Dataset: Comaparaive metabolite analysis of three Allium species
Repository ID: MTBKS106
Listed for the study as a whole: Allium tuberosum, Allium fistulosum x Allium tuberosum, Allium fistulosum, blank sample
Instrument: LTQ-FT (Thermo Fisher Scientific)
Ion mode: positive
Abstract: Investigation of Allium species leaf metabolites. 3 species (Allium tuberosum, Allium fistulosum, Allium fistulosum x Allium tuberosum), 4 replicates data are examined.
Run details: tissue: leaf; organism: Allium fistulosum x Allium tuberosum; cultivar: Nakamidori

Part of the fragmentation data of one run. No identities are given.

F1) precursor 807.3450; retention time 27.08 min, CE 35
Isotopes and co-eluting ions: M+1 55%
mz,intensity
490.1274,24
492.0753,35
518.4128,33
523.2034,38
524.3008,124
595.2875,21
613.1091,202
626.9702,36
636.0020,45
644.5026,93
645.1126,999
669.5991,24
679.6884,47
685.4347,53
686.2192,63
705.4857,23
713.2093,31
750.2377,23
757.1583,41
775.2121,403
789.3952,68
790.0950,24

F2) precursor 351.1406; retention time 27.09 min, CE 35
mz,intensity
123.0939,57
137.1607,56
176.9348,63
192.0837,56
217.0268,68
221.1316,159
227.0605,52
242.9940,167
263.0498,148
281.2113,74
296.2599,76
297.1994,53
305.0238,289
306.6992,828
307.9644,88
310.0426,220
311.8282,107
313.1353,126
314.2145,168
315.0866,174
319.3179,133
320.3426,118
321.1305,76
323.0820,527
323.8949,154
324.9047,135
325.7276,123
327.6823,158
331.1587,78
332.3420,999
333.1286,916
334.0096,50
334.8421,930
335.8294,793
336.8221,108
344.9393,72

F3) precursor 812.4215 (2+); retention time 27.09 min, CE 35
mz,intensity
308.3195,23
666.7817,134
667.5893,37
672.1247,23
680.1983,239
681.0035,441
681.9950,34
722.8568,51
723.6293,112
728.6990,60
736.8666,517
737.5932,999
738.5185,49
789.0248,245
790.0812,28
794.1517,100
795.0726,25
802.7158,96
995.5421,26
1065.5741,28
1066.5801,56
1067.5099,52
1164.4792,47
1165.5153,134
1166.5876,171
1167.6536,41
1222.5564,52
1223.5867,82

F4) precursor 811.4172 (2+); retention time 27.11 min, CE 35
mz,intensity
308.1323,28
439.1987,22
456.2719,56
533.5226,22
538.3710,28
626.2828,21
666.0687,180
666.9642,33
680.1024,794
680.9640,128
682.0368,24
722.6133,193
723.5591,61
727.3870,22
728.1719,70
736.2894,891
737.0347,999
737.9664,78
780.2150,29
788.1165,314
789.1124,100
793.1071,152
793.9200,48
794.6736,29
801.6467,102
994.4861,43
995.3610,25
1065.4541,113
1066.4940,65
1164.5748,253
1165.5625,170
1166.5540,38
1221.5698,97
1222.6169,95
1223.5388,29
1358.9396,30

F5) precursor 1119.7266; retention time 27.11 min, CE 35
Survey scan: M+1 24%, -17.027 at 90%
mz,intensity
460.3978,171
602.7106,98
626.1931,350
651.3011,536
766.4387,486
771.4231,66
784.1578,136
785.4946,271
788.9935,337
796.8126,136
883.2091,98
884.1342,146
925.6819,110
951.1206,147
957.4336,55
962.3699,450
988.4613,422
997.0476,136
1019.4812,110
1034.5020,252
1062.0769,999
1069.3420,247
1074.9171,221
1079.3135,349
1083.6986,628
1087.0005,308
1090.3262,203
1093.8367,804

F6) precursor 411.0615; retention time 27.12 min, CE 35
mz,intensity
207.1259,39
214.9497,55
251.1232,110
254.1263,83
255.0497,232
262.8641,35
263.9719,46
269.1415,68
281.2121,60
295.1697,75
297.7783,49
305.2217,43
320.9659,784
322.1168,57
337.1393,40
338.1210,100
339.8817,68
341.7818,35
342.7733,69
347.2790,92
352.2960,62
359.1836,41
365.1031,112
367.2316,146
368.0041,72
370.1373,92
375.3514,117
378.8133,67
380.1793,191
383.0524,144
393.3309,112
394.9158,999
395.9103,484
397.2455,94
401.1001,68
402.1497,88

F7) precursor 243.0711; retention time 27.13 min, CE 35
mz,intensity
88.0243,45
133.0929,139
142.9897,144
164.8733,79
168.0105,31
169.1069,39
171.0490,49
171.9980,54
172.9276,48
173.9696,20
178.9104,42
180.1456,20
188.0975,46
197.1401,226
199.1671,33
211.1152,57
213.0030,75
213.9249,22
215.1351,123
217.8759,97
221.9725,999
223.0918,66
224.9174,786
226.1582,280
227.0800,29
227.7769,146
230.8133,658
235.0408,271

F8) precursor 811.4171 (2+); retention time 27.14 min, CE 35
mz,intensity
308.1973,42
439.1455,23
456.2812,36
538.3245,22
626.4289,24
665.8524,136
666.5768,85
671.7234,21
679.8391,386
680.4816,451
681.5447,38
722.6302,208
723.6274,44
727.6068,73
728.3139,26
736.3129,823
737.0389,999
737.8834,46
780.2093,26
788.0923,314
789.1198,87
792.8405,73
793.5444,124
794.5596,26
801.6978,129
994.4482,59
995.4134,43
1065.5096,102
1066.5096,60
1136.5713,20
1164.5745,252
1165.5619,140
1166.6001,54
1221.5845,110
1222.5261,67
1223.4972,27

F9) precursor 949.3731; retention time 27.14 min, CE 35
mz,intensity
755.2994,63
787.1706,44
899.2286,23
917.3143,999

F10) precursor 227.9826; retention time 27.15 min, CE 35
mz,intensity
88.1158,46
129.9928,38
144.1518,35
154.0761,20
156.1365,26
166.1496,46
180.0048,28
182.0483,107
184.0853,41
187.0161,999
191.1775,43
192.8554,59
199.0980,28
200.0004,125
207.1567,29
209.1064,99
210.0867,230
211.1772,179
212.0292,351
213.0817,33
219.2238,24

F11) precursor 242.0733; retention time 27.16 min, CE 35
mz,intensity
73.0768,58
95.0964,341
98.1230,149
121.9703,77
138.9806,94
147.1845,78
156.1361,217
162.9679,161
166.1972,211
169.0965,307
170.1013,869
171.1453,87
172.0516,154
172.8283,230
176.0296,72
176.9404,193
183.1854,194
185.2377,240
186.0826,385
186.9852,77
192.9704,53
196.1003,192
198.0642,435
199.1809,413
201.0248,725
203.8972,298
209.2670,131
214.0393,602
219.9062,82
221.8489,723
223.1363,518
224.1225,722
225.1187,173
230.8594,999
233.2333,111
234.8667,514

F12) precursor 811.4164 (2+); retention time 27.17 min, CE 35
mz,intensity
308.2828,40
439.2511,21
456.1597,36
538.3096,46
609.3273,27
666.0367,192
666.9997,42
671.0317,23
679.8596,467
680.6030,394
722.6187,227
723.5323,46
727.7210,64
728.5989,27
736.3078,808
737.0349,999
738.0306,45
764.2377,22
788.1386,272
789.1055,83
793.1505,109
793.8296,43
794.5828,29
801.4579,64
802.1959,65
994.4786,69
995.4501,25
1065.4906,94
1066.5398,68
1164.5273,253
1165.4961,166
1166.5338,56
1221.6011,82
1222.6740,79
1358.6530,24

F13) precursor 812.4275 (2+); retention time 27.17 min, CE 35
mz,intensity
308.2675,34
666.6205,188
667.5887,40
672.1968,25
679.9675,130
680.7374,533
681.4703,127
722.7358,56
723.5107,165
728.2735,44
728.9600,59
736.7330,422
737.3873,999
738.0905,311
788.3738,26
789.1113,292
790.1542,20
794.2106,153
795.1172,33
802.6419,127
995.4843,34
996.5244,31
1065.6165,43
1066.5562,49
1067.4548,65
1164.5552,63
1165.5774,135
1166.5868,174
1167.5859,53
1222.5062,54
1223.5231,66

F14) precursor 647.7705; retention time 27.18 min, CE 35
mz,intensity
272.1231,139
340.3325,189
344.1702,999
371.9440,93
375.0240,94
387.2574,99
433.4322,114
442.0448,175
481.1724,123
487.6833,147
493.0226,109
547.7813,234
549.0544,609
550.1260,263
550.7932,162
553.2718,281
557.7678,315
559.9816,203
566.5184,104
567.4866,98
575.4476,197
584.3923,115
589.5159,118
601.9061,149
603.3148,781
607.0444,194
610.7291,263
617.5203,278
620.4742,123
622.7801,130
624.9793,143
629.2490,816
630.4849,267
631.3643,473
632.3548,408
638.3967,200

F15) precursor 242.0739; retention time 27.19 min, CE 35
mz,intensity
80.9418,102
83.9855,46
101.9474,124
116.0673,56
117.0717,243
121.1127,117
130.8597,135
146.9467,59
149.1272,88
152.1596,254
156.1498,56
157.1532,156
159.1269,75
165.0790,150
166.0648,160
167.1026,95
167.8256,251
168.9885,67
180.0243,69
180.9315,154
182.9126,128
185.8310,186
195.9976,221
198.1814,629
201.0915,798
203.8368,173
206.2643,466
210.1457,83
211.1402,52
212.2182,118
213.9924,307
219.2010,501
220.7480,219
224.0547,999
227.1824,305
228.9416,111

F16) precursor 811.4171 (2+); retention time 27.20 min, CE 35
mz,intensity
308.2180,23
456.2108,20
665.8054,76
666.5376,83
680.0527,460
681.0045,115
722.6242,117
723.5449,24
727.7104,41
728.4777,23
736.5776,999
737.4949,243
787.9049,122
788.6894,107
793.3162,50
794.0183,34
801.7492,62
994.4643,41
1065.4951,90
1066.5288,48
1164.5043,152
1165.4917,110
1166.4319,39
1221.5836,67
1222.5337,52

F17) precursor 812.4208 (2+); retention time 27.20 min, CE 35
mz,intensity
308.0404,25
665.7782,20
666.7271,110
667.4775,25
680.2039,146
681.0134,427
723.1853,103
723.9727,40
728.6191,34
736.7725,379
737.6061,999
789.0271,204
794.1391,88
794.9861,23
802.7222,95
995.4893,25
996.4787,29
1065.5137,22
1066.5599,41
1067.5089,41
1068.5402,26
1164.5659,46
1165.5681,113
1166.6101,125
1167.6255,37
1222.5847,48
1223.6243,52

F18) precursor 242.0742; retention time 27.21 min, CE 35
mz,intensity
81.0145,55
87.9739,67
96.9960,29
116.1328,57
125.1219,52
129.1219,44
147.9402,42
168.1776,336
169.0542,114
170.1635,241
171.0598,68
172.8759,29
183.8273,139
188.2395,177
189.7702,101
192.0137,131
196.2274,57
197.7964,436
199.0915,50
201.1999,72
204.0220,191
206.1796,310
210.1695,293
211.0226,356
213.2132,60
214.0614,739
219.1387,298
220.1084,903
221.2760,348
222.1606,417
223.0148,135
224.0183,999
225.2159,47
227.1292,80
234.0096,58
237.1833,44

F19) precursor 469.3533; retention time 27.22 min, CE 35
mz,intensity
203.1708,152
207.1909,81
222.0614,70
245.1322,73
250.9329,76
280.7264,83
295.0333,112
307.0061,111
310.0708,100
317.0385,96
324.9330,130
353.0204,155
354.0009,96
370.1205,73
372.7800,73
375.1608,109
377.2883,126
379.1750,133
388.7318,191
392.4659,227
393.8928,74
395.4314,71
409.1342,163
411.0752,79
414.2375,209
423.3215,67
425.2357,85
428.2278,203
432.9995,409
441.4305,119
445.9692,160
451.1544,794
452.1823,93
453.0119,999
454.0702,450
469.3488,160

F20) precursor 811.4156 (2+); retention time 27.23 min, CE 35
mz,intensity
666.0534,119
666.9218,31
679.8767,276
680.5305,233
722.6221,132
723.6216,21
727.8550,56
736.5796,999
737.5905,155
788.0341,171
789.0223,31
792.7713,24
793.5679,56
794.4661,20
801.7751,69
994.4031,42
1065.4606,70
1066.5195,37
1164.5153,159
1165.5293,119
1166.5491,32
1221.5571,76
1222.5347,35

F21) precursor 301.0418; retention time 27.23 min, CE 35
mz,intensity
136.9869,476
145.1390,54
147.1332,220
163.0480,348
179.0027,194
187.1528,34
210.1749,98
210.9175,999
234.8936,39
236.8604,908
239.0189,31
240.0485,45
241.1470,49
243.0762,67
245.0348,61
257.1678,122
259.9377,325
269.2150,63
271.0946,45
277.8019,37
279.7217,24
282.2465,228
283.2436,101
285.0620,48
293.0974,32

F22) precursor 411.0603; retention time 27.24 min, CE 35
mz,intensity
197.0334,54
214.9657,136
253.3204,70
255.1295,395
275.1609,68
285.3250,140
288.3131,72
311.0215,56
311.8257,54
313.1067,131
320.6832,150
323.0687,75
324.0759,128
339.1219,72
349.4113,51
350.9575,98
352.1650,71
353.0781,81
355.0905,151
366.8588,379
367.7069,154
368.3093,115
372.2362,86
377.9901,113
379.3126,141
381.2836,90
383.2700,70
384.1197,97
385.9266,86
392.3614,223
393.2259,431
394.9985,999
395.9729,544
396.6913,113
399.2160,74
401.8019,76

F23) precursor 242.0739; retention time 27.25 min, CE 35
mz,intensity
109.1106,150
127.9832,52
147.1197,143
148.9339,89
150.8780,29
152.1267,49
157.1557,123
161.1950,23
166.2093,92
169.2128,120
170.1175,75
171.1992,35
177.0729,94
184.1268,92
192.8755,380
196.1392,103
198.0023,59
198.7780,29
201.0268,999
201.9217,40
204.0207,464
205.8190,86
209.2200,134
210.8279,61
222.1265,386
223.1071,76
224.0232,725
224.7718,137
227.0973,218
230.2017,211
234.8124,415
236.8266,44

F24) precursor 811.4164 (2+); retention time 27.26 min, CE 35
mz,intensity
308.1846,24
439.3546,22
665.7892,59
666.4370,54
667.1325,32
679.7822,269
680.5154,295
722.3542,61
723.0516,89
727.7128,46
728.5823,30
736.5728,999
737.5009,180
787.8958,106
788.5661,115
793.1943,77
794.0953,51
801.7265,71
994.4120,44
995.4841,23
1065.4652,75
1066.4818,34
1164.5608,173
1165.5468,101
1166.6493,45
1221.5940,51
1222.5873,38

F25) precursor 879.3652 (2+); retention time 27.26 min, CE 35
mz,intensity
517.3561,142
519.5188,185
526.9057,171
576.6959,139
602.5515,303
637.2173,212
640.8828,137
678.8729,217
699.4483,126
715.4974,154
716.4531,197
717.2798,674
727.1977,264
728.4464,222
733.7629,135
777.8521,142
786.1509,130
788.4073,176
801.1719,158
810.5388,407
829.8599,999
835.0918,157
854.3814,197
861.2697,240
862.6658,225
864.8030,188
914.9916,126
930.0174,329
951.3082,191
987.9129,241
998.3923,569
1021.2208,154
1126.3397,332
1365.9573,123
1451.3383,206
1590.1592,135

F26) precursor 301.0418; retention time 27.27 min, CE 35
mz,intensity
105.0525,42
113.1219,76
137.0938,451
147.1314,202
153.1122,38
158.1467,27
160.2006,72
162.8990,333
163.9953,56
169.8202,47
176.8444,60
179.0719,39
180.0146,31
195.0636,40
199.0909,29
210.2701,179
210.9341,655
218.1359,31
227.1577,224
229.1764,195
231.0649,33
236.8518,999
239.0816,53
240.3018,32
241.2294,146
243.1441,185
244.9611,198
255.2799,80
259.7529,639
265.1754,57
271.2162,27
272.2991,51
283.1576,289
285.1108,112
286.8824,28
291.9138,49

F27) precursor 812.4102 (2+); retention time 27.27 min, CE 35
mz,intensity
308.1880,33
309.2385,21
666.1758,76
667.0225,184
679.8610,93
680.7162,640
681.3928,159
682.0854,56
723.3143,147
724.1270,62
728.4067,40
729.0785,43
736.7616,491
737.3911,999
738.0283,515
788.8620,228
789.5106,144
794.2730,129
794.9968,62
802.6632,99
994.4583,24
995.4108,36
996.3569,39
1065.4650,22
1066.5104,73
1067.5210,80
1068.5222,23
1164.5564,61
1165.5808,157
1166.5540,223
1167.5559,68
1221.6497,33
1222.6394,62
1223.5952,83
1224.5061,37
1360.6171,21

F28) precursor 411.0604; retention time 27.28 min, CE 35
mz,intensity
135.1628,43
189.9152,32
197.2118,47
217.1410,72
231.1506,41
253.0651,36
255.1021,240
270.8010,38
287.0075,45
304.9971,32
313.1533,35
319.3539,38
322.8984,41
331.2313,72
337.4012,33
339.1887,31
343.0048,49
344.9473,75
354.0369,64
354.8553,64
364.9929,56
366.2076,77
367.0770,360
374.3464,113
375.2327,65
379.2121,58
379.9161,45
383.1266,38
384.2216,105
386.3799,43
387.7663,130
392.2268,274
393.1833,608
394.9431,999
396.1051,353
404.4566,35

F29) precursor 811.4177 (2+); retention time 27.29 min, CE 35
mz,intensity
308.2341,26
456.1928,22
538.2129,24
666.0406,115
666.9515,24
679.8151,243
680.6442,307
722.5909,125
723.4490,31
727.7675,33
728.5756,29
736.5728,999
737.4795,183
788.1380,159
789.0708,52
793.4001,65
794.0175,42
801.7435,53
994.4824,37
995.4871,22
1065.5164,56
1066.5624,48
1164.5786,172
1165.5679,100
1166.6332,34
1221.5499,70
1222.6042,46

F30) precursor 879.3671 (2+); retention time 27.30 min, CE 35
mz,intensity
369.1027,52
465.1981,84
492.2223,99
537.7004,56
641.2895,103
645.4214,179
677.6094,94
694.4131,76
701.5795,188
712.8895,75
717.3261,936
718.3877,105
753.3333,155
757.1166,76
767.6412,91
771.6335,80
782.4687,58
789.2436,382
798.2492,999
802.3160,90
807.3730,71
830.6595,124
833.9910,51
837.1745,94
842.5756,109
846.5266,94
847.3890,57
856.2597,57
861.6168,331
944.2066,90
949.1231,105
1235.4258,94
1236.4569,50
1266.0233,109
1267.6458,59
1273.3351,62

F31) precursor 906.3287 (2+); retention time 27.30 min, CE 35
mz,intensity
668.1675,42
712.2883,30
728.1670,164
744.1150,43
793.1353,139
800.3329,21
809.1761,999
825.0753,714
825.7734,30
861.2775,71
874.2170,26
881.5807,30
890.2997,51

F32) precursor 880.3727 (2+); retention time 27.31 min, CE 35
mz,intensity
492.2676,51
493.2775,28
641.2686,65
644.9400,48
646.1617,125
655.2814,29
685.4905,56
701.6035,127
708.1221,26
717.7098,677
718.6368,48
719.5217,33
722.4318,24
727.7032,65
738.5780,30
753.4466,23
766.9019,31
782.1433,25
789.6160,207
790.4052,51
793.0086,56
798.6367,999
799.3465,42
849.6727,30
854.9276,80
862.0462,38
863.6871,36
871.7397,25
1046.1975,28
1079.1230,28
1082.6144,29
1096.4357,30
1109.3781,31
1114.4005,50
1119.0201,37
1201.1808,28

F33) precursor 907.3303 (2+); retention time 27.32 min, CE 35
mz,intensity
668.2888,42
669.3840,21
699.2261,27
712.1439,24
712.7442,29
728.4755,186
744.7130,38
793.6525,234
800.3459,30
808.8357,50
809.5392,999
816.7974,25
825.4982,799
861.2048,39
862.1357,31
874.5041,47
890.3979,58

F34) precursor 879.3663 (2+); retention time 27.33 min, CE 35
mz,intensity
481.3713,51
492.0586,54
613.2127,62
624.3394,51
640.8336,262
645.2232,167
645.9897,44
657.0947,91
663.7018,51
685.6790,43
690.4533,54
698.5125,62
701.1304,110
701.7372,63
709.0990,61
717.6921,823
720.8084,56
746.2131,87
754.3818,54
757.3061,45
759.4407,64
763.6245,58
782.4525,176
784.1661,45
788.7358,88
789.7549,56
798.5253,999
828.2139,54
847.2890,59
852.4583,129
854.6982,95
863.2068,92
893.9921,124
950.9995,65
1018.4724,46
1191.0505,65

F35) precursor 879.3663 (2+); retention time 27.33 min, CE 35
mz,intensity
473.2993,696
475.8485,343
479.3345,278
495.2004,287
517.3908,152
623.6474,556
630.0941,439
645.2426,133
685.3127,364
695.4108,901
698.9843,867
716.6805,857
718.2460,151
746.2529,816
749.2364,999
791.4215,430
833.1611,366
835.2612,230
836.3736,330
846.6896,636
852.3400,422
860.5333,348
863.9097,628
921.1965,278
950.8870,367
962.3643,322
1016.0012,210
1043.1960,338
1062.7609,423
1125.0691,251
1182.9440,443
1241.8601,183
1248.6567,320

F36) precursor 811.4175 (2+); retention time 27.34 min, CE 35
mz,intensity
308.2380,26
665.7838,70
666.4414,75
680.0995,432
680.9937,85
722.6842,125
728.0308,52
736.6113,999
737.4891,213
787.8488,89
788.5408,143
793.1614,74
794.0609,49
801.7056,82
994.5521,36
1065.5223,73
1066.5452,35
1164.5341,145
1165.5627,94
1166.6265,42
1221.5532,58
1222.6112,41

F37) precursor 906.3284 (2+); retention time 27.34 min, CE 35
mz,intensity
506.1580,41
635.8183,33
668.2231,23
679.1266,26
727.5965,37
728.2044,106
740.1045,35
744.2689,47
764.4133,21
789.0556,22
792.2987,51
793.2630,232
809.0485,999
816.2170,27
824.9553,417
827.2429,27
828.4692,48
829.4467,31
844.7079,39
858.2811,41
860.9809,67
872.1625,23
874.2337,53
880.4398,40
881.3417,23
888.1967,60
890.2397,65
1050.2015,29
1125.9004,24

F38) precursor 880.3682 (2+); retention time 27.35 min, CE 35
mz,intensity
492.1689,35
625.4154,24
641.1876,98
645.1235,71
646.2449,66
685.8106,30
701.5884,133
717.5926,601
718.7278,20
757.7541,24
782.8597,40
789.4662,75
790.1250,33
798.5712,999
854.8073,60
950.9626,27
1269.1161,25

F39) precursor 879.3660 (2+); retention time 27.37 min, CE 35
mz,intensity
283.8347,72
421.2479,144
450.2025,211
613.0479,388
631.1958,75
634.4623,160
636.0826,308
690.4601,152
701.3295,369
717.3182,615
718.0303,255
726.3715,79
738.4787,237
754.5564,93
756.3162,76
759.0006,206
781.3542,269
783.8339,147
789.4550,89
798.2387,480
807.0263,435
818.0295,234
824.5068,336
829.5550,194
830.9541,104
837.1125,78
841.0223,189
851.4437,104
858.0576,193
860.4682,249
861.5616,91
862.8135,778
1158.6169,104
1184.1021,999
1196.9056,109
1236.5679,163

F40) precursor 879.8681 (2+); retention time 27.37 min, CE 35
mz,intensity
382.3236,33
480.6452,23
491.9945,27
590.9637,27
624.5679,79
625.2737,53
633.1769,23
636.9520,29
641.2324,89
645.0612,86
685.4466,78
701.1703,49
701.8447,32
708.1137,24
717.4473,519
718.3553,43
735.9037,31
757.6525,39
764.6310,74
774.5306,24
782.7653,131
784.6227,58
789.5001,99
790.4001,47
798.5095,999
799.4644,24
842.3712,28
854.6953,71
858.0764,30
860.0711,47
863.5016,77
955.7267,59
984.6663,30
1029.3531,65
1268.4720,28
1492.3436,26
